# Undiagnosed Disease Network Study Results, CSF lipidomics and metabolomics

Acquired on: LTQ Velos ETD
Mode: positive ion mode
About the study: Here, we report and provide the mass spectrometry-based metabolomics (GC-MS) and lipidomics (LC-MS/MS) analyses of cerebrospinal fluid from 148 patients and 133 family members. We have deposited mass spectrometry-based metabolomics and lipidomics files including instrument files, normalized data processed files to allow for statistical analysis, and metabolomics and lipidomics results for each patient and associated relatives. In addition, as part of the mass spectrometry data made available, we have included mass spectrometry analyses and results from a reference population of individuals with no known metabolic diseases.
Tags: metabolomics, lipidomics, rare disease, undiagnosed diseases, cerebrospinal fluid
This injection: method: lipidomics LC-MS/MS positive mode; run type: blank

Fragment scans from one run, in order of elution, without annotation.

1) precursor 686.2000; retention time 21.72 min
149.045 42
221.085 62
341.018 89
342.018 55
343.016 100
355.070 50
357.068 57
359.029 44
361.026 50
431.087 45

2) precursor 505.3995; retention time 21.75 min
387.218 24
420.958 23
445.355 57
447.322 34
462.267 23
470.134 23
486.895 43
488.322 36
496.726 100
497.510 33

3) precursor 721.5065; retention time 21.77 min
192.891 89
255.789 100
341.928 77
358.832 69
417.968 78
442.311 95
455.470 75
640.312 74

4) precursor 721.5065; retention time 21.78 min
635.842 46
636.488 44
637.115 34
660.923 39
661.724 69
663.254 100
663.969 34
685.606 76
703.539 86
704.509 41

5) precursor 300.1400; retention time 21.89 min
170.094 21
186.165 24
214.113 13
225.214 14
240.100 43
242.198 16
245.149 84
265.892 15
282.238 99
283.292 100

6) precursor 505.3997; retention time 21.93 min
174.197 14
253.137 17
320.340 12
421.183 11
445.214 32
447.141 29
462.932 11
487.206 35
488.292 79
496.972 100

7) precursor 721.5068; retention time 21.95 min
107.966 90
126.846 72
151.051 53
244.730 54
269.112 57
279.194 55
357.145 83
441.910 55
569.974 70
667.481 100

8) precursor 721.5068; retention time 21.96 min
636.435 100
637.050 35
661.313 75
661.962 22
663.314 74
684.910 33
685.539 29
686.462 20
703.519 78
704.483 44

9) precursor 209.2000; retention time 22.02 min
139.076 24
149.027 100
153.181 5
166.163 4
167.040 48
168.003 3
181.160 2
182.165 32
182.896 2
191.007 100

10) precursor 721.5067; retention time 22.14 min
465.421 35
636.445 100
647.221 24
660.602 21
661.478 55
662.975 56
663.860 34
685.515 49
703.029 67
704.131 74

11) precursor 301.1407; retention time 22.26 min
133.045 17
199.162 19
228.186 20
241.073 62
243.892 22
245.151 100
255.227 28
258.185 25
265.198 20
283.093 59

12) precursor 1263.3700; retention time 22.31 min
1175.134 34
1178.230 66
1179.025 61
1203.141 43
1204.328 62
1205.443 100
1219.726 36
1221.094 55
1226.968 47
1245.960 39

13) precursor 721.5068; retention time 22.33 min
465.338 31
636.309 100
637.167 16
661.392 36
663.332 37
664.067 17
685.633 29
703.498 59
704.587 25
712.460 32

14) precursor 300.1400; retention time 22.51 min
84.116 13
164.906 28
169.056 19
240.236 10
241.036 12
243.029 18
245.137 47
282.293 100
283.149 79
283.787 11

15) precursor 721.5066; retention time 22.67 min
122.944 53
128.077 58
147.871 58
166.069 62
316.289 57
371.161 74
431.853 57
456.702 61
667.474 100
706.021 55

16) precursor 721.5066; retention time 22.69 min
469.316 6
636.314 7
637.098 5
661.375 12
663.295 5
685.555 7
702.675 4
703.640 15
704.580 11
721.510 100

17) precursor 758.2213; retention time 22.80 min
147.066 22
149.045 46
221.085 43
225.043 19
281.051 100
299.062 46
341.018 69
355.071 39
359.029 34
415.037 49

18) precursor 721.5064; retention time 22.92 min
605.374 26
636.261 95
661.496 76
662.397 33
663.415 47
685.625 50
702.792 38
703.656 100
704.469 72
712.554 27

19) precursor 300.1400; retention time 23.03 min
184.237 6
189.185 19
214.266 7
239.924 15
243.184 13
244.151 5
245.120 27
259.048 11
264.101 19
283.292 100

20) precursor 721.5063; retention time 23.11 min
605.378 18
636.640 96
647.534 14
660.455 16
661.381 46
663.232 40
685.541 62
702.681 26
703.611 100
704.510 46

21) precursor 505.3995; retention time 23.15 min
253.021 8
387.138 8
420.941 11
422.905 6
447.278 19
463.557 9
487.472 56
488.454 16
497.245 32
505.395 100

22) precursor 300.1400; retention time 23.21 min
180.001 13
214.965 12
223.222 17
240.094 16
241.074 37
245.117 9
258.117 41
268.982 16
282.208 77
283.226 100

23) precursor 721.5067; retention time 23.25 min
469.349 28
636.122 77
636.958 40
661.474 67
663.224 100
664.101 32
685.613 64
702.944 52
703.578 72
704.402 76

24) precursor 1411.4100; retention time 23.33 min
1293.128 34
1327.100 93
1328.018 43
1347.897 53
1349.293 32
1353.641 37
1375.283 77
1392.888 45
1393.814 100
1394.977 43

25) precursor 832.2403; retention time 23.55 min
149.045 28
221.085 52
266.999 17
281.051 58
285.010 18
299.062 26
341.018 32
355.070 100
400.985 15
415.037 23

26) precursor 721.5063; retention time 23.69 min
605.054 30
636.360 94
637.160 29
660.701 22
661.675 73
663.296 75
685.464 91
702.843 78
703.625 73
704.535 100

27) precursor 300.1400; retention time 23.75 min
103.054 13
130.889 14
144.990 16
172.010 12
177.147 16
212.093 26
241.002 85
258.256 9
282.310 89
283.211 100

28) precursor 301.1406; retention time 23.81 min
300.996 1
301.146 100
301.186 1
301.201 1

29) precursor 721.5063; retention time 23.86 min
320.896 37
336.911 34
357.146 42
371.162 71
382.142 32
386.320 37
466.673 37
565.738 33
667.483 100
677.333 34

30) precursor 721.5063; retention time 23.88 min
605.333 27
636.407 90
637.191 45
661.481 66
662.335 26
663.408 100
685.522 84
702.746 48
703.717 100
704.621 52

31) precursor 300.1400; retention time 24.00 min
170.222 10
171.131 10
211.160 21
212.154 22
242.172 16
256.226 28
258.212 13
265.107 9
282.201 13
283.214 100

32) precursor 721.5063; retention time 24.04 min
137.874 32
196.014 28
371.170 45
373.223 33
426.049 30
443.911 28
484.849 29
557.489 34
667.488 100
685.252 32

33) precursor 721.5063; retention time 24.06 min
635.806 34
636.437 65
661.344 40
662.532 29
663.378 70
675.658 32
685.426 84
702.487 41
703.505 100
704.443 45

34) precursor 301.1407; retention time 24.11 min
301.075 1
301.146 100
301.200 1
301.217 1
301.248 1
301.280 1

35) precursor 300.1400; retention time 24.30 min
171.187 36
204.152 9
230.281 6
240.164 9
241.021 7
242.095 8
245.107 55
257.245 14
282.306 100
283.234 93

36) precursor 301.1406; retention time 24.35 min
301.076 1
301.091 1
301.146 100

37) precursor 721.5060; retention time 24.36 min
167.002 49
247.761 53
261.882 56
359.741 63
378.289 63
611.360 56
667.487 100

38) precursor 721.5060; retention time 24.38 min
636.404 10
637.045 5
661.501 16
662.867 4
663.538 7
685.547 11
702.641 5
703.633 14
704.555 8
721.502 100

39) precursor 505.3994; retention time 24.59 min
253.069 25
421.018 16
446.203 20
447.186 31
463.045 17
487.374 37
488.409 22
496.848 28
497.462 22
505.397 100

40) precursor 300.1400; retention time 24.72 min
104.103 31
171.039 28
214.919 36
241.138 67
242.092 20
245.082 30
254.083 24
264.064 26
268.294 26
283.350 100

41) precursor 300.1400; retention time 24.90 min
124.166 3
215.808 3
221.178 2
245.044 13
255.290 3
257.103 2
258.100 4
282.230 15
283.231 12
300.136 100

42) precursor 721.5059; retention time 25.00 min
191.140 11
290.285 29
291.270 18
291.293 13
308.295 100
309.299 56
326.305 13
371.159 13
469.195 20
595.339 19

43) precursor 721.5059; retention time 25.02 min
308.291 6
454.458 13
455.323 17
595.280 9
661.435 12
663.260 9
685.481 6
702.663 57
703.612 100
704.526 10

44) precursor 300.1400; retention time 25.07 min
195.130 17
226.281 14
232.292 14
237.234 31
240.047 38
241.126 27
245.143 25
269.179 16
282.275 100
283.243 72

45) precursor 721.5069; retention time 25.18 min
280.262 12
290.287 24
303.250 12
308.294 54
309.299 42
371.164 15
397.275 100
469.196 34
587.560 12
595.335 45

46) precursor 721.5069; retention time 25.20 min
397.285 57
454.523 10
469.253 13
595.257 46
636.274 20
663.537 24
685.582 10
702.634 36
703.596 100
704.592 20

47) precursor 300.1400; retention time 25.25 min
138.172 16
170.948 20
178.000 21
179.087 12
185.098 45
201.990 36
240.187 100
241.124 25
245.295 55
268.293 22

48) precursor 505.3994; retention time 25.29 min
253.064 60
380.278 19
421.011 31
445.534 41
447.229 66
463.373 26
469.544 19
487.688 100
488.405 63
497.053 83

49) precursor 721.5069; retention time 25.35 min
107.966 22
308.295 29
309.300 24
332.083 19
343.055 27
357.150 21
371.159 26
397.274 68
469.197 100
595.334 80

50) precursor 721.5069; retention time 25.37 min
397.179 11
595.217 24
636.322 8
661.496 7
663.372 9
685.359 5
702.651 17
703.635 25
704.637 8
721.499 100

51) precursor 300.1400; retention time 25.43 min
171.097 55
187.124 13
190.190 28
195.035 17
240.004 96
241.109 75
245.041 48
257.075 14
282.231 100
283.276 31

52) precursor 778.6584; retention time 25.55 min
646.535 2
693.403 1
718.457 3
720.642 2
731.537 4
742.301 2
743.585 100
760.719 16
761.597 35
762.553 2

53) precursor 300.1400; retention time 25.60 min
126.114 57
155.054 15
207.005 10
241.147 35
244.998 21
254.140 15
256.208 10
264.140 23
272.104 10
283.131 100

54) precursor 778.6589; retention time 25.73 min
507.539 2
693.096 2
720.115 2
721.032 2
731.687 5
743.604 100
760.688 14
761.582 33
762.260 2
763.204 2

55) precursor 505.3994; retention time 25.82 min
253.064 76
387.135 22
421.274 20
445.940 27
447.113 50
463.197 21
469.210 36
487.331 68
488.313 76
497.016 100

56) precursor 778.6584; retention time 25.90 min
485.357 1
718.563 4
720.395 3
721.395 1
731.595 7
742.748 8
743.619 100
760.680 13
761.563 43
762.430 4

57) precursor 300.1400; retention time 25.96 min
166.040 16
174.947 16
209.235 15
225.281 26
240.128 69
241.188 14
245.068 30
282.155 49
283.188 100
284.169 13

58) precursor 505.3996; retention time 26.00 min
253.045 76
371.301 12
387.267 23
446.460 19
447.347 23
448.446 14
469.288 21
487.474 100
488.322 39
497.021 68

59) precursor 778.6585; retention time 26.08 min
507.383 6
547.423 2
718.731 2
720.535 2
731.439 4
742.598 6
743.564 100
760.754 15
761.579 34
762.375 2

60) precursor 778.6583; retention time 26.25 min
507.401 9
519.413 2
521.432 3
533.510 2
535.530 5
731.650 5
743.560 100
760.774 15
761.584 32
763.123 2

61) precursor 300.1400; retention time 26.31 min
126.095 25
128.984 23
171.050 29
172.111 17
240.226 50
245.201 72
248.200 20
257.074 23
282.265 100
283.229 67

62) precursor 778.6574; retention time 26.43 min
507.490 16
521.492 10
535.575 8
731.617 6
742.680 4
743.686 100
760.745 15
761.640 31
762.537 6
778.660 42

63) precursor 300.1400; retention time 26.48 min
106.043 13
206.119 33
219.190 36
221.898 38
226.287 30
244.895 100
258.081 67
264.234 28
265.263 21
283.204 62

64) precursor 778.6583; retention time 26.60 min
507.553 2
535.543 2
646.596 3
731.464 5
743.544 100
744.488 1
760.651 15
761.583 39
762.742 3
763.552 2

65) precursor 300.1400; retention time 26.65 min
139.083 17
153.127 40
240.217 26
243.254 21
244.931 66
256.189 25
258.000 13
264.330 23
282.305 100
283.118 21

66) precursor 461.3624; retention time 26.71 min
83.102 8
85.108 42
99.048 50
141.080 91
149.008 10
155.065 68
289.142 97
303.091 100
307.162 44
321.190 31

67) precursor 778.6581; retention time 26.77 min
507.578 1
646.623 2
718.669 1
731.617 5
743.640 100
760.832 19
761.621 34
762.701 3
763.730 1
778.668 36

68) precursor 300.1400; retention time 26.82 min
205.203 18
213.173 21
214.193 18
239.286 19
240.286 73
241.189 23
242.130 17
245.015 65
270.126 18
283.213 100

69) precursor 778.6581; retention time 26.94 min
507.362 1
720.438 1
731.699 5
743.555 100
744.236 1
760.742 19
761.585 39
762.617 4
763.517 2
764.602 3

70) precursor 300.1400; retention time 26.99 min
177.976 14
229.971 9
245.196 36
255.165 100
256.189 15
262.100 13
265.056 41
281.274 29
282.202 30
283.208 39

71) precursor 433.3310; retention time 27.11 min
85.083 48
127.093 76
141.090 89
148.993 31
275.053 100
289.083 100
293.183 25
307.123 26
415.317 20
416.265 19

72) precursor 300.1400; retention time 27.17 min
168.106 12
211.240 13
240.141 100
241.285 13
245.233 38
255.150 12
258.964 27
281.307 23
282.011 19
283.253 71

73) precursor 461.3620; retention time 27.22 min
83.113 8
85.084 42
99.046 47
141.087 80
148.965 12
155.125 64
289.091 95
303.057 100
307.099 46
321.152 31

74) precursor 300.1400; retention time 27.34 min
115.098 18
169.196 28
197.109 24
210.180 14
240.037 22
244.220 42
245.106 55
265.262 25
282.126 100
283.210 28

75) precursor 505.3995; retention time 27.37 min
253.110 100
433.675 15
445.239 24
447.178 27
462.995 16
469.301 16
487.211 33
488.403 26
496.192 15
496.995 66

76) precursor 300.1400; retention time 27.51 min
167.065 38
189.098 26
212.215 8
239.207 20
244.974 100
254.134 9
264.079 10
280.909 57
283.162 68

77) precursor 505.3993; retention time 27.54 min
252.993 100
267.141 29
269.067 18
406.934 20
445.152 25
447.255 21
482.208 13
487.459 52
488.465 27
496.905 76

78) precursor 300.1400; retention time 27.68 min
127.906 16
143.146 26
151.089 18
168.013 36
186.043 10
187.153 18
188.095 18
240.091 75
283.223 100

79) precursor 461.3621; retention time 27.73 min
85.120 42
99.104 41
141.157 76
148.982 11
155.132 63
289.132 100
302.344 10
303.156 79
307.201 39
321.165 29

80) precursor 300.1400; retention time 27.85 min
168.035 13
215.043 17
222.228 29
223.094 18
229.015 31
240.178 35
245.163 68
283.168 100
297.834 75

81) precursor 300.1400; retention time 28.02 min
111.034 13
154.086 22
167.909 24
170.914 25
221.256 15
245.206 100
253.073 15
256.014 15
259.139 26
272.294 47

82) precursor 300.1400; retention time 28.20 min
107.849 41
128.982 29
168.159 29
171.044 28
214.083 23
239.917 66
245.163 46
254.271 21
281.248 33
283.112 100

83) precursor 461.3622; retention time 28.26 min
85.090 42
99.077 47
113.102 8
141.088 89
149.009 13
155.053 66
289.052 100
303.055 94
307.136 35
321.227 33

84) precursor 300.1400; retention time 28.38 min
125.124 15
168.190 38
183.948 24
202.046 12
245.187 100
258.079 40
272.175 39
282.188 92
283.291 68

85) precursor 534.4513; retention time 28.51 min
186.041 25
256.251 37
416.192 32
418.113 24
474.214 63
475.131 23
476.114 68
477.086 42
516.405 94
517.324 100

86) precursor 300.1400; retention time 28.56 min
204.191 6
223.023 4
240.279 17
241.220 5
245.034 13
264.199 2
273.131 3
282.146 8
283.186 5
300.138 100

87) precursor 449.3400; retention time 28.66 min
85.116 35
99.137 16
141.115 60
142.098 58
289.046 33
290.210 100
291.122 76
308.214 20
309.137 23
431.185 21

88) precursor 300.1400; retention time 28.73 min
127.169 14
134.151 71
196.175 31
210.098 43
240.297 15
241.201 32
241.953 10
245.002 81
254.290 19
283.223 100

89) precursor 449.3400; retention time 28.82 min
85.122 32
141.094 74
142.185 59
289.052 38
290.117 100
291.058 85
309.248 22
391.093 25
431.275 18
449.338 54

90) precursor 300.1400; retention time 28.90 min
155.124 57
157.087 36
167.949 33
179.094 37
186.097 72
225.257 46
239.979 38
243.183 62
282.121 100
283.208 86

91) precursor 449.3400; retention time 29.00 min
85.071 38
100.136 17
141.070 94
142.154 87
288.988 39
290.115 100
291.207 93
308.173 27
309.231 36
431.290 29

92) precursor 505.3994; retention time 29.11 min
252.985 28
387.251 31
389.172 21
444.352 26
445.352 70
447.091 65
449.300 16
463.047 18
488.377 100
496.979 79

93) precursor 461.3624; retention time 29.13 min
85.099 38
99.103 48
141.080 76
149.018 11
155.165 56
289.114 100
303.104 90
307.193 39
321.181 31
443.295 13

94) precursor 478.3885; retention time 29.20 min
415.128 28
418.250 40
419.093 33
420.247 59
421.141 27
433.363 35
441.898 24
447.389 47
460.232 100
461.305 91

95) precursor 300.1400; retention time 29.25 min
138.101 16
168.040 19
178.951 20
214.893 12
240.095 52
241.126 27
242.016 15
245.236 11
282.249 70
283.199 100

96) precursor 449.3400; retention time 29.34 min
99.139 29
141.134 100
142.118 63
143.087 18
289.038 48
290.074 100
291.164 87
308.204 34
309.211 41
431.425 17

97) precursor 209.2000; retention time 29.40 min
139.165 27
148.983 100
152.087 5
153.185 6
166.188 7
167.007 56
182.161 43
191.004 88

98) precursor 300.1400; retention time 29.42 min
105.991 10
214.874 6
240.112 100
240.965 9
242.280 7
244.959 17
253.768 6
258.173 8
282.208 27
283.312 34

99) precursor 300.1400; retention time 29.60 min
113.087 7
159.111 13
200.093 28
240.018 13
241.150 29
245.149 100
258.318 9
259.128 9
282.136 22
283.272 63

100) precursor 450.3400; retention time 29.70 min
125.089 51
149.023 100
150.027 72
212.263 58
262.040 55
307.885 60
317.707 60
410.843 65
424.077 62

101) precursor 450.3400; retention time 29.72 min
141.107 63
291.061 51
292.129 59
310.260 31
365.002 45
390.183 66
391.226 100
392.315 57
432.221 66
433.213 65

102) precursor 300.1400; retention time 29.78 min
105.033 8
113.079 8
148.113 18
168.199 9
240.133 19
245.173 44
255.046 16
262.140 22
282.270 79
283.339 100

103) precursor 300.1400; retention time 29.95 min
106.077 15
158.988 13
180.992 32
218.232 35
219.140 21
239.941 23
241.172 28
245.212 28
258.144 17
283.149 100

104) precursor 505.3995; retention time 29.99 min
253.034 27
387.175 19
421.225 22
445.241 48
446.126 26
447.181 36
463.044 20
487.405 71
488.350 44
497.057 100

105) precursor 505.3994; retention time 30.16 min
419.791 20
421.092 20
445.305 100
447.298 66
468.846 16
477.925 16
487.346 71
488.348 55
496.812 70
497.433 48

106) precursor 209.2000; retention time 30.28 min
100.126 8
126.085 1
139.122 25
149.033 100
153.105 6
166.114 4
167.024 47
181.010 1
191.052 77
192.082 1

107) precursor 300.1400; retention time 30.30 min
170.937 59
242.033 22
243.114 4
245.093 100
259.275 15
282.329 61
283.331 74

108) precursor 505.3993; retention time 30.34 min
253.029 34
385.475 29
419.911 33
420.977 48
445.298 48
447.292 100
487.445 93
488.354 63
496.845 82
497.686 42

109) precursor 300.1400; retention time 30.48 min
81.087 42
88.096 25
168.032 8
173.894 35
215.092 14
239.887 20
245.166 88
254.216 16
257.170 28
282.095 100

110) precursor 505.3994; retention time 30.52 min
386.967 12
420.860 10
445.182 24
447.106 45
447.776 13
487.407 30
488.266 28
496.766 24
497.387 22
505.407 100

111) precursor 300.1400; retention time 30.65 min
97.097 34
188.895 25
195.200 19
215.127 15
240.066 12
241.248 65
242.020 11
245.183 100
282.112 76
283.205 82

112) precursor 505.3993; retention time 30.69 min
253.083 36
387.076 27
419.759 36
421.138 21
445.171 53
446.262 24
447.204 73
487.400 72
488.412 57
497.056 100

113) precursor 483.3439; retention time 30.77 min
301.204 1
329.198 2
330.163 1
343.231 1
423.002 2
424.137 1
425.125 1
465.391 3
466.417 3
483.340 100

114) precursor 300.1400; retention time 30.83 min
156.028 19
168.080 9
183.852 27
187.186 16
218.124 21
239.985 36
241.009 23
245.216 100
272.017 9
283.006 65

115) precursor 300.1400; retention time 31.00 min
110.095 37
168.208 23
189.213 47
200.176 25
212.989 15
240.266 49
245.089 16
258.293 26
282.229 100
283.290 53

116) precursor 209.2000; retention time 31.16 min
100.138 13
139.106 33
149.016 100
153.173 5
166.088 6
167.007 56
168.074 2
181.091 2
182.201 44
191.002 89

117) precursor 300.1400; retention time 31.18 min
168.180 4
189.169 7
190.112 4
198.248 16
240.194 6
242.285 5
245.128 6
282.284 9
283.088 9
300.137 100

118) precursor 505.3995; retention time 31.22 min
387.214 45
389.176 37
421.235 43
445.168 47
447.089 100
447.894 34
487.372 81
488.327 84
496.722 77
497.349 38
